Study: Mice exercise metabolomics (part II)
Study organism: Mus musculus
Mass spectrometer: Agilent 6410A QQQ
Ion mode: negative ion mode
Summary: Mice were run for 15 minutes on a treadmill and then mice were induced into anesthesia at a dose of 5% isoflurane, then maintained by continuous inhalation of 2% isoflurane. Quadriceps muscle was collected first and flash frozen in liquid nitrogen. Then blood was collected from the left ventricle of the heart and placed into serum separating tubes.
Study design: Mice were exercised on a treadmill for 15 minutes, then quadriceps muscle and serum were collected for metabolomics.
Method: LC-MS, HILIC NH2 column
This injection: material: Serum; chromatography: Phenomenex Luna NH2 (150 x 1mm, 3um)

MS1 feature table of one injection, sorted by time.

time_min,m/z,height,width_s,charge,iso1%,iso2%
1.83,515.283,1.6e3,13,-,-,-
1.83,529.294,1.5e3,14,-,-,-
1.83,433.300,1.3e3,17,-,-,-
1.83,255.827,1.3e3,9,-,-,-
1.83,275.110,1.2e3,27,-,-,-
1.83,461.277,1.1e3,11,-,-,-
1.83,424.109,1.0e3,11,-,-,-
1.83,416.272,9.6e2,15,-,-,-
1.83,174.064,9.5e2,11,-,-,-
1.83,473.253,9.2e2,11,-,-,-
1.83,159.849,8.8e2,10,-,-,-
1.83,174.962,8.8e2,10,-,-,-
1.83,377.094,8.7e2,8,-,-,-
1.83,450.116,8.4e2,7,-,-,-
1.83,391.127,8.1e2,13,-,-,-
1.84,389.123,2.1e3,6,-,-,-
1.84,503.277,2.0e3,18,-,-,-
1.84,326.029,1.6e3,8,-,-,-
1.84,233.929,1.2e3,15,-,-,-
1.84,233.004,1.1e3,10,-,-,-
1.84,367.068,1.1e3,10,-,-,-
1.84,360.148,8.0e2,7,-,-,-
1.84,665.337,7.7e2,17,-,-,-
1.86,258.924,1.5e3,14,-,-,-
1.86,234.927,1.3e3,13,-,-,-
1.86,194.910,1.3e3,20,-,-,-
1.86,136.939,1.3e3,34,-,-,-
1.86,177.040,1.1e3,8,-,-,-
1.86,637.350,9.4e2,15,-,-,-
1.86,289.095,9.0e2,11,-,-,-
1.86,505.271,8.8e2,16,-,-,-
1.86,444.239,8.6e2,13,-,-,-
1.86,176.986,8.5e2,23,-,-,-
1.86,689.354,8.0e2,8,-,-,-
1.86,135.976,7.5e2,6,-,-,-
1.86,168.839,7.3e2,8,-,-,-
1.88,489.280,1.8e3,14,-,-,-
1.88,501.266,1.4e3,11,-,-,-
1.88,794.950,1.2e3,5,-,-,-
1.88,581.370,9.4e2,16,-,-,-
1.88,287.915,8.7e2,19,-,-,-
1.88,694.958,8.3e2,19,-,-,-
1.88,844.946,7.9e2,6,-,-,-
1.88,571.111,7.2e2,5,-,-,-
1.89,149.014,2.2e3,7,-,-,-
1.89,315.084,1.9e3,6,-,-,-
1.89,166.045,1.8e3,18,-,-,-
1.89,241.061,1.8e3,16,-,-,-
1.89,645.132,1.6e3,14,-,-,-
1.89,250.983,1.6e3,12,-,-,-
1.89,647.131,1.4e3,15,-,-,-
1.89,646.132,1.3e3,14,-,-,-
1.89,255.824,1.2e3,7,-,-,-
1.89,164.838,8.5e2,30,-,-,-
1.89,744.959,7.9e2,16,-,-,-
1.91,195.035,1.7e3,16,-,-,-
1.91,258.927,1.6e3,12,-,-,-
1.91,209.938,1.4e3,27,-,-,-
1.91,171.142,1.3e3,15,-,-,-
1.91,471.264,9.7e2,13,-,-,-
1.93,663.344,1.3e3,8,-,-,-
1.93,234.925,1.1e3,10,-,-,-
1.93,488.280,1.1e3,11,-,-,-
1.93,444.244,9.6e2,11,-,-,-
1.94,316.075,9.7e2,9,-,-,-
1.94,873.180,8.2e2,13,-,-,-
1.94,460.233,7.3e2,5,-,-,-
1.94,299.049,7.2e2,4,-,-,-
1.96,222.952,1.7e3,12,-,-,-
1.96,513.296,1.4e3,21,-,-,-
1.96,304.064,9.8e2,6,-,-,-
1.96,115.080,9.7e2,11,-,-,-
1.96,167.041,9.7e2,14,-,-,-
1.96,284.960,9.6e2,14,-,-,-
1.96,173.962,9.3e2,18,-,-,-
1.96,389.119,8.1e2,7,-,-,-
1.96,517.283,7.9e2,4,-,-,-
1.98,225.030,1.4e3,13,-,-,-
1.98,186.977,1.1e3,13,-,-,-
1.98,174.957,1.1e3,14,-,-,-
1.98,436.294,1.0e3,19,-,-,-
1.98,627.564,7.9e2,13,-,-,-
1.99,411.244,9.6e2,12,-,-,-
1.99,121.033,9.1e2,11,-,-,-
1.99,421.157,9.1e2,38,-,-,-
2.01,166.042,2.0e3,8,-,-,-
2.01,371.067,1.3e3,11,1,41,43
2.01,316.069,9.6e2,13,-,-,-
2.01,413.242,9.0e2,13,1,44,-
2.03,659.541,2.1e3,13,-,-,-
2.03,437.287,1.8e3,17,1,35,-
2.03,298.051,1.2e3,15,-,-,-
2.03,661.539,1.1e3,11,-,-,-
2.04,91.025,1.8e3,17,-,-,-
2.04,285.103,1.5e3,25,-,-,-
2.04,129.094,9.0e2,23,-,-,-
2.06,248.044,1.8e3,21,-,-,-
2.08,123.014,1.8e3,17,-,-,-
2.08,186.974,1.5e3,10,-,-,-
2.08,660.543,9.8e2,14,-,-,-
2.08,655.553,7.4e2,17,-,-,-
2.09,418.325,1.6e3,26,-,-,-
2.09,263.055,1.3e3,13,-,-,-
2.11,394.283,1.0e3,15,-,-,-
2.11,300.927,9.7e2,10,-,-,-
2.14,116.964,7.5e2,16,-,-,-
2.19,199.172,1.2e3,27,-,-,-
2.24,205.107,8.6e2,17,-,-,-
2.26,288.067,7.4e2,13,-,-,-
2.28,241.059,8.4e2,7,-,-,-
2.28,315.088,7.4e2,9,-,-,-
2.29,205.110,7.5e2,17,-,-,-
2.31,270.799,9.4e2,16,-,-,-
2.31,331.920,8.0e2,8,-,-,-
2.33,331.104,8.1e2,14,-,-,-
2.36,185.152,7.6e2,23,-,-,-
2.38,276.935,9.2e2,38,-,-,-
2.38,435.287,7.6e2,10,-,-,-
2.39,705.993,1.0e3,29,-,-,-
2.39,354.854,8.6e2,17,-,-,-
2.39,150.886,8.5e2,13,-,-,-
2.41,1033.987,1.9e3,19,-,-,-
2.41,268.800,1.4e3,17,-,-,-
2.41,329.095,1.2e3,17,-,-,-
2.41,390.826,9.5e2,14,-,-,-
2.41,329.920,8.8e2,13,-,-,-
2.41,266.803,8.1e2,17,-,-,-
2.41,431.084,7.6e2,21,-,-,-
2.43,332.917,1.6e3,70,-,-,-
2.43,241.215,8.6e2,11,-,-,-
2.43,152.882,8.1e2,19,-,-,-
2.44,129.092,1.3e3,43,-,-,-
2.44,855.977,1.0e3,19,-,-,-
2.44,352.856,8.4e2,21,-,-,-
2.44,424.787,7.9e2,15,-,-,-
2.44,354.858,7.8e2,12,-,-,-
2.46,806.988,1.5e3,22,-,-,-
2.46,199.171,1.4e3,109,-,-,-
2.46,92.928,1.3e3,19,-,-,-
2.46,94.925,8.7e2,24,-,-,-
2.46,135.895,8.2e2,23,-,-,-
2.46,827.987,7.9e2,15,-,-,-
2.48,121.030,1.7e3,22,-,-,-
2.48,248.042,1.4e3,17,-,-,-
2.48,116.928,1.4e3,14,-,-,-
2.48,727.993,1.3e3,17,-,-,-
2.48,144.067,1.2e3,14,-,-,-
2.48,1031.980,1.2e3,22,1,30,-
2.48,259.921,1.0e3,11,-,-,-
2.48,198.954,9.7e2,24,-,-,-
2.48,390.821,9.3e2,24,-,-,-
2.48,983.992,8.3e2,19,-,-,-
2.48,386.823,7.9e2,15,-,-,-
2.48,260.920,7.3e2,37,-,-,-
2.49,273.154,2.1e3,6,-,-,-
2.49,236.180,2.0e3,8,-,-,-
2.49,257.923,1.2e3,18,-,-,-
2.49,331.917,1.0e3,16,-,-,-
2.51,261.135,1.8e3,8,-,-,-
2.53,256.237,2.0e3,60,-,-,-
2.53,190.017,1.3e3,9,-,-,-
2.54,234.004,1.7e3,7,-,-,-
2.54,190.015,1.2e3,8,-,-,-
2.54,744.953,8.0e2,6,-,-,-
2.56,694.957,2.2e3,6,-,-,-
2.56,267.017,8.3e2,9,-,-,-
2.56,280.987,7.9e2,5,-,-,-
2.61,644.958,2.1e3,7,-,-,-
2.61,136.935,9.6e2,19,-,-,-
2.61,417.324,7.7e2,9,-,-,-
2.63,494.974,8.3e2,6,-,-,-
2.64,594.965,1.6e3,10,-,-,-
2.64,259.924,8.3e2,7,-,-,-
2.64,530.966,8.2e2,9,-,-,-
2.64,288.908,7.9e2,8,-,-,-
2.68,265.147,9.8e2,19,-,-,-
2.68,480.969,8.8e2,14,-,-,-
2.68,159.846,7.2e2,83,-,-,-
2.69,173.959,7.8e2,38,-,-,-
2.71,544.963,1.4e3,13,-,-,-
2.71,209.067,1.3e3,25,-,-,-
2.73,259.922,9.8e2,37,-,-,-
2.73,194.988,8.6e2,5,-,-,-
2.76,430.974,9.1e2,11,-,-,-
2.76,844.947,8.7e2,9,-,-,-
2.76,806.996,7.4e2,8,-,-,-
2.78,257.923,1.1e3,6,-,-,-
2.78,494.969,1.1e3,17,-,-,-
2.78,305.087,1.0e3,8,-,-,-
2.78,286.103,8.8e2,25,-,-,-
2.78,330.079,8.4e2,14,-,-,-
2.78,329.925,8.3e2,16,-,-,-
2.78,313.911,7.4e2,12,-,-,-
2.81,794.949,1.4e3,13,-,-,-
2.81,173.961,7.7e2,18,-,-,-
2.81,135.972,7.2e2,65,-,-,-
2.83,171.140,2.2e3,165,-,-,-
2.83,744.953,1.2e3,11,-,-,-
2.83,444.973,1.2e3,13,-,-,-
2.84,280.984,1.1e3,19,-,-,-
